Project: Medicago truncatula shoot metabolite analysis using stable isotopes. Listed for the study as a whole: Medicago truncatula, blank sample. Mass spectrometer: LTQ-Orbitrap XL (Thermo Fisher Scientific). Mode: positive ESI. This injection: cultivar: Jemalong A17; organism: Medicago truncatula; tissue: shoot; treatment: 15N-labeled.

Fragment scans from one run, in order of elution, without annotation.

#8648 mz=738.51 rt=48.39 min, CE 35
597.51:100

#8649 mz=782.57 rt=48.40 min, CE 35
502.53:36 503.50:100 513.40:28 521.54:45 551.62:19 600.56:30 642.05:30 642.76:43 684.64:24 723.55:66 724.51:84 740.64:25 755.62:22 765.47:56

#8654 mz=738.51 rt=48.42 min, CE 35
597.49:100

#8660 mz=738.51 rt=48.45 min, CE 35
597.46:100

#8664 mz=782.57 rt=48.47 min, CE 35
502.42:17 503.55:4 597.55:15 599.49:4 603.03:4 641.18:5 644.17:6 683.60:6 721.36:100 722.35:42 723.28:23 724.60:4 743.88:4 763.56:5

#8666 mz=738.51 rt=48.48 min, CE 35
597.52:100

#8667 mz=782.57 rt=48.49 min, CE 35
502.83:89 503.66:56 520.29:50 521.51:79 611.77:27 621.61:29 640.49:36 641.28:47 642.45:53 671.67:29 685.84:23 723.15:40 724.49:100 765.52:37

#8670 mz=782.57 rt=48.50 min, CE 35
502.41:17 504.66:4 520.53:7 597.65:6 598.50:5 639.74:7 721.47:100 722.47:30 723.32:11 724.27:7 744.54:6 745.43:4 763.54:10 764.51:7

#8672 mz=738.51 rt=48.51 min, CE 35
597.45:100

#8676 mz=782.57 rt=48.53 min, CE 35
502.36:18 503.64:5 504.42:4 520.31:14 597.49:8 598.91:7 640.35:5 641.27:6 721.37:100 722.35:35 723.49:14 724.48:9 763.68:7 764.31:5

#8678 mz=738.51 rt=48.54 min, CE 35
597.48:100

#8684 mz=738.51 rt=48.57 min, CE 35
597.51:100

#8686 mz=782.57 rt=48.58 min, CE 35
343.49:19 502.61:83 503.65:73 513.57:17 519.34:20 520.41:58 521.38:17 595.30:26 600.41:31 630.15:22 642.52:40 723.67:73 724.50:100 765.46:33

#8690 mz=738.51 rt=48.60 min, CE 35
597.47:100

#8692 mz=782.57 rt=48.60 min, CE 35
502.59:39 503.42:18 513.61:17 514.55:16 517.57:11 519.99:26 520.96:10 599.54:10 641.40:21 723.22:25 724.59:100 740.52:21 765.06:13 765.71:11

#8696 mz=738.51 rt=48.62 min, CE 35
597.47:100

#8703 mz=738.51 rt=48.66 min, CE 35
597.49:100

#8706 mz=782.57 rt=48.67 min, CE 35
313.26:5 439.25:4 502.48:17 520.55:10 585.45:10 597.51:12 641.96:9 682.74:5 721.42:100 722.46:24 723.51:24 763.33:5 764.37:6 765.62:4

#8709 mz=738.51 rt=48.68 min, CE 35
597.52:100

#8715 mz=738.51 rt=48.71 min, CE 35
597.52:100

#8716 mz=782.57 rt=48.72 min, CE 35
502.56:58 503.50:63 505.30:17 511.52:17 514.53:20 520.34:34 521.40:26 526.67:20 527.57:26 559.07:15 642.44:19 723.75:42 724.62:100 740.54:18

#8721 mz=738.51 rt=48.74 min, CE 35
597.48:100

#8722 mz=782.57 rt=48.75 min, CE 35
465.46:12 502.36:84 503.35:30 513.95:14 520.48:25 521.41:28 540.86:12 551.43:12 599.95:23 642.67:37 685.77:14 723.43:100 724.56:75 765.35:18

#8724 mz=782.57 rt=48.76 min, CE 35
502.44:17 514.68:4 520.60:11 585.41:5 597.54:13 598.64:7 599.59:4 602.29:3 641.52:5 721.48:100 722.43:26 723.41:20 763.27:5 764.23:4

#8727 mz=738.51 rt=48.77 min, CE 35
597.46:100

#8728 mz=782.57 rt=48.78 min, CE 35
502.31:33 503.51:93 505.48:24 513.48:26 515.47:24 520.25:57 600.67:20 617.58:23 642.32:49 685.58:95 723.41:81 724.38:100 748.02:20 765.77:25

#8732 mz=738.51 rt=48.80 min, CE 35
597.53:100

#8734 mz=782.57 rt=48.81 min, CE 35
318.41:16 368.15:14 490.85:15 502.51:30 503.48:52 520.43:28 521.49:29 599.88:28 600.72:16 642.33:43 723.24:38 724.58:100 765.12:37 765.77:33

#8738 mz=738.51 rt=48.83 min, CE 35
597.53:100

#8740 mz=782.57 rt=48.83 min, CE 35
502.55:57 503.57:66 505.38:19 520.41:51 521.22:33 611.62:27 642.67:39 685.65:35 722.75:20 724.23:100 725.18:26 761.91:32 765.53:65 766.40:19

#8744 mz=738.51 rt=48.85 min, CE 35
597.46:100

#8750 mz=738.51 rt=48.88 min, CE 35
597.50:100

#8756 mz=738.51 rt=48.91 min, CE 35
597.49:100

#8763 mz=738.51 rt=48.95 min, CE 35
597.47:100

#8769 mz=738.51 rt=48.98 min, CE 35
597.48:100

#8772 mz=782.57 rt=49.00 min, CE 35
502.40:14 520.53:8 521.37:5 585.51:8 597.45:9 598.60:5 641.20:5 643.06:6 721.46:100 722.48:41 723.35:9 724.28:4 763.53:6 764.29:5

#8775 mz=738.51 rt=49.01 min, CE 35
597.47:100

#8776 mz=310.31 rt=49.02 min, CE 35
109.08:4 111.09:4 135.18:5 149.19:7 163.15:7 177.19:5 191.19:4 198.23:4 212.13:5 226.25:5 240.30:6 254.30:5 275.29:78 293.26:100

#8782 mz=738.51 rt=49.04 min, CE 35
597.50:100

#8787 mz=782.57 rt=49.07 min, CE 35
438.30:11 471.11:10 502.31:42 503.54:60 505.42:15 512.46:14 520.68:10 521.59:19 642.56:16 664.52:11 695.20:11 723.36:100 724.66:40 765.54:33

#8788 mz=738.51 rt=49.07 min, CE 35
597.51:100

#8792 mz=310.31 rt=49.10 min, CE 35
109.02:5 135.11:6 149.13:7 163.24:6 170.14:4 177.19:5 191.24:5 198.26:4 212.30:5 226.29:5 240.33:5 254.38:4 275.43:83 293.25:100

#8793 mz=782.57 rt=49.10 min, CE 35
337.39:17 391.39:16 502.67:41 503.56:30 521.32:18 577.63:16 600.56:26 642.10:27 642.73:24 659.86:18 721.78:16 723.58:29 724.58:100 765.26:17

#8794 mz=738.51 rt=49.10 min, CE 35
597.48:100

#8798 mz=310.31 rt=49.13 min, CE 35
109.17:4 135.13:7 149.21:7 163.24:6 177.27:4 191.23:5 198.31:5 205.34:4 212.29:6 226.27:7 240.37:5 254.40:5 275.30:81 293.30:100

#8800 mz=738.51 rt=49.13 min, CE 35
597.48:100

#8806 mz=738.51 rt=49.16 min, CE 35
597.50:100

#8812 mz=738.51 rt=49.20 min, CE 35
597.47:100

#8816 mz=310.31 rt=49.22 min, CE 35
109.13:4 135.13:4 149.13:7 156.21:4 163.14:6 177.19:6 184.16:4 191.27:4 198.28:6 212.33:5 226.22:6 240.24:5 275.35:78 293.27:100

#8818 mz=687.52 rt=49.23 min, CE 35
431.28:2 465.46:2 503.57:2 506.35:4 507.48:7 545.48:3 589.38:10 627.15:3 629.48:7 640.62:2 641.42:2 668.42:19 669.37:100 671.73:2

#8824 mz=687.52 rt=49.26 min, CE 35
335.50:2 431.49:2 507.38:10 525.20:8 541.19:2 544.62:3 545.58:3 589.42:14 627.63:2 629.38:2 650.82:3 655.04:3 668.68:48 669.43:100

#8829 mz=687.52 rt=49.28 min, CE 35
507.33:8 589.39:5 611.54:2 623.36:2 627.61:3 629.53:4 640.88:4 641.64:3 651.38:2 668.60:26 669.39:100

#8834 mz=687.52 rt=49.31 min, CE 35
336.71:3 423.45:3 427.70:2 497.29:3 507.25:10 515.40:3 525.52:3 589.04:3 589.68:9 627.72:3 629.21:4 640.96:4 668.65:31 669.42:100

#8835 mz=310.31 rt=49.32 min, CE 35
109.07:4 135.04:5 149.26:7 163.24:6 177.29:5 191.25:4 198.35:4 205.24:4 212.33:6 226.40:5 240.33:6 254.43:4 275.34:86 293.26:100

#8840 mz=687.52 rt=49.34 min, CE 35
507.18:9 587.40:2 589.44:8 641.04:2 651.38:2 668.48:19 669.51:100

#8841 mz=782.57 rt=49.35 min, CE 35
502.55:88 503.46:47 515.40:14 520.25:25 521.64:41 599.22:17 642.41:29 685.54:36 723.47:100 724.43:85 737.47:12 764.92:21 765.85:12 782.91:11

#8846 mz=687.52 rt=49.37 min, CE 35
253.43:3 481.38:2 507.32:9 545.78:2 573.44:2 588.58:3 589.47:7 599.54:3 628.79:3 629.52:6 641.03:6 642.01:3 668.56:43 669.41:100

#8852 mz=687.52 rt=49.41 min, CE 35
363.36:3 405.27:4 506.02:3 507.37:10 588.61:3 589.67:8 595.70:3 601.55:3 627.60:6 629.12:3 640.84:3 655.34:3 668.56:38 669.47:100

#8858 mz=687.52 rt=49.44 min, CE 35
331.49:3 349.46:2 425.31:4 507.31:5 557.45:5 588.94:4 589.64:9 629.57:3 640.70:4 643.60:2 655.51:3 668.62:31 669.43:100 670.25:4

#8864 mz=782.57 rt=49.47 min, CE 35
502.53:43 503.48:42 520.50:18 521.47:39 600.60:33 640.76:24 642.64:31 685.56:18 696.84:26 723.57:34 724.50:100 747.48:15 751.64:17 765.22:17

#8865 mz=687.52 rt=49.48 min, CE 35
481.16:5 499.33:5 506.79:7 507.53:10 544.90:5 589.41:19 613.36:7 628.61:5 629.56:6 641.15:4 655.58:6 668.69:66 669.53:100 670.42:5

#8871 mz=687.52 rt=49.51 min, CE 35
335.33:3 382.38:3 383.24:6 405.21:3 507.49:3 589.56:11 599.54:3 613.34:6 627.69:5 629.45:6 640.74:4 667.09:4 668.38:20 669.40:100

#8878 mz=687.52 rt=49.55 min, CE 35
398.46:3 405.46:3 429.41:3 507.49:9 515.32:3 539.29:4 559.70:5 589.47:13 629.33:6 640.96:12 643.65:4 652.59:4 668.61:23 669.46:100

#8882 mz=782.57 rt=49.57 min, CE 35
439.51:17 455.62:13 483.25:16 502.43:30 503.57:28 520.54:41 521.39:49 600.73:24 642.61:22 653.07:19 695.45:15 723.68:59 724.60:100 765.51:35

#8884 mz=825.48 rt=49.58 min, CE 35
533.38:100 534.33:6

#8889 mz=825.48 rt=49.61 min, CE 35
315.30:2 533.35:100 534.40:5

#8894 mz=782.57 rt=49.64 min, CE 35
345.34:14 502.29:25 503.51:41 513.49:20 520.55:40 521.48:15 600.58:18 611.71:19 642.56:43 685.68:21 722.73:25 723.39:37 724.57:100 765.64:27

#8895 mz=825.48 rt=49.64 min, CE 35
533.37:100 534.42:5

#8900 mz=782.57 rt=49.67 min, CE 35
502.49:34 503.49:54 520.63:25 521.52:28 559.70:15 600.71:40 641.49:14 642.68:28 685.65:36 696.45:15 723.50:86 724.55:100 751.82:19 765.73:38

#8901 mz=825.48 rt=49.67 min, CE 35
533.41:100 534.40:4

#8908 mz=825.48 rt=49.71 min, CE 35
315.40:2 533.39:100 534.41:6

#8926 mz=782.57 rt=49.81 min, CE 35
387.42:10 502.38:16 503.44:14 506.45:9 520.49:21 522.61:10 643.49:100 686.66:16 723.98:18 724.66:35 725.59:13 752.21:11 765.80:22 766.99:8

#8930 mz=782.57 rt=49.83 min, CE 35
367.57:21 502.30:41 503.57:22 520.71:22 521.54:51 600.56:17 640.72:33 721.21:14 722.95:29 723.66:100 724.50:74 738.56:15 764.98:25 765.80:52

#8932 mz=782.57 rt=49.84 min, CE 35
387.49:21 391.19:8 461.33:12 502.49:19 503.57:13 504.34:10 520.26:11 521.37:10 643.59:100 723.78:10 724.63:28 725.55:9 752.28:21 766.06:18

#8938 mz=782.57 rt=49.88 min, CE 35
502.39:19 503.53:14 504.48:12 520.44:6 521.55:15 641.03:6 643.53:100 686.89:10 724.39:45 725.50:19 741.48:6 752.11:7 765.77:12 766.78:10

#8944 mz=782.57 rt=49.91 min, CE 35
387.44:16 502.26:16 503.83:12 520.47:22 521.52:15 600.56:13 642.59:20 643.58:100 686.61:20 696.52:9 724.32:66 725.45:18 752.51:10 766.53:21

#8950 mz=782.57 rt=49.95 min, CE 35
502.33:33 503.47:20 504.67:18 505.89:13 520.26:23 521.54:18 642.97:31 643.67:100 685.71:23 686.62:18 724.48:61 725.64:30 751.82:21 765.62:21

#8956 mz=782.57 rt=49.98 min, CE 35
502.40:9 503.40:19 504.56:17 507.44:9 520.52:12 611.47:13 643.45:100 685.78:14 686.75:12 724.34:30 725.53:27 752.30:20 765.74:12 766.72:15

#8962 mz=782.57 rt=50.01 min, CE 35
387.40:14 502.43:24 503.37:25 504.49:11 520.67:19 611.56:18 643.60:100 672.80:10 724.36:60 725.31:43 741.55:15 752.12:21 766.39:13 767.49:13

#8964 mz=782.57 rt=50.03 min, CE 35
461.32:3 520.56:5 524.56:3 597.64:10 599.48:4 665.54:3 683.13:6 721.42:100 722.45:42 723.41:20 730.51:3 747.82:4 763.90:4 764.96:4

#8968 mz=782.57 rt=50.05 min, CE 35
387.36:20 502.40:21 503.56:27 520.42:23 522.49:15 642.98:52 643.68:97 685.88:16 686.85:20 724.29:100 725.40:24 752.15:19 765.52:36 766.65:22

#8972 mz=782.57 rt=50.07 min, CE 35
502.31:41 503.40:54 521.38:39 527.19:22 560.72:24 585.56:18 608.56:25 667.45:26 685.60:21 723.19:78 724.29:100 737.11:48 747.74:23 765.49:49

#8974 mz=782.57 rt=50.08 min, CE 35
387.47:11 485.61:9 503.51:15 504.58:18 520.44:9 522.60:16 611.06:12 618.78:10 642.92:29 643.64:100 724.40:41 725.49:28 752.62:27 765.88:23

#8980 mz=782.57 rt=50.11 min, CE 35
387.52:15 502.44:15 504.21:19 520.37:12 522.37:9 601.64:14 643.44:100 684.91:8 686.91:9 724.29:26 725.69:20 752.22:17 765.81:15 766.69:12

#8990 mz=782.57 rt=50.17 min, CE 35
385.21:16 433.37:15 457.17:17 502.55:23 503.55:34 505.28:20 520.36:17 521.16:19 544.29:20 600.57:18 723.43:88 724.52:100 737.44:14 765.57:40

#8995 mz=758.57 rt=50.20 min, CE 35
411.42:30 478.51:42 496.56:100 502.71:48 529.45:84 561.52:37 600.39:55 617.64:37 684.18:40 695.41:29 699.54:51 723.33:40 739.53:39 740.72:63

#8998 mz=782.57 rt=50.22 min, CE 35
383.15:6 387.43:12 502.48:15 503.48:14 504.59:15 522.55:9 600.77:10 611.37:6 643.53:100 724.47:44 725.57:14 741.47:7 766.48:24 767.48:6

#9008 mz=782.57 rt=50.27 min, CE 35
385.46:11 419.32:14 451.31:10 502.49:18 503.39:32 520.37:13 640.55:18 642.51:28 723.44:26 724.49:100 725.59:13 739.69:10 750.74:10 765.21:18

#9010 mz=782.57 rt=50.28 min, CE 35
387.30:9 502.78:18 504.03:13 520.41:15 521.53:11 641.51:9 643.58:100 686.66:27 704.71:12 724.53:29 725.56:21 741.48:14 752.52:12 766.59:31

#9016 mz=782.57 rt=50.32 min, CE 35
387.52:17 502.75:11 503.41:33 504.49:34 507.53:9 520.15:13 520.85:10 522.33:12 643.47:100 686.74:16 724.53:47 725.53:35 765.99:38 767.04:9

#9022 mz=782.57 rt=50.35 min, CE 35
387.54:10 502.55:10 503.47:22 504.40:23 521.45:12 522.47:23 600.82:18 643.55:100 686.77:13 724.47:60 725.60:19 752.41:10 765.65:18 766.64:31
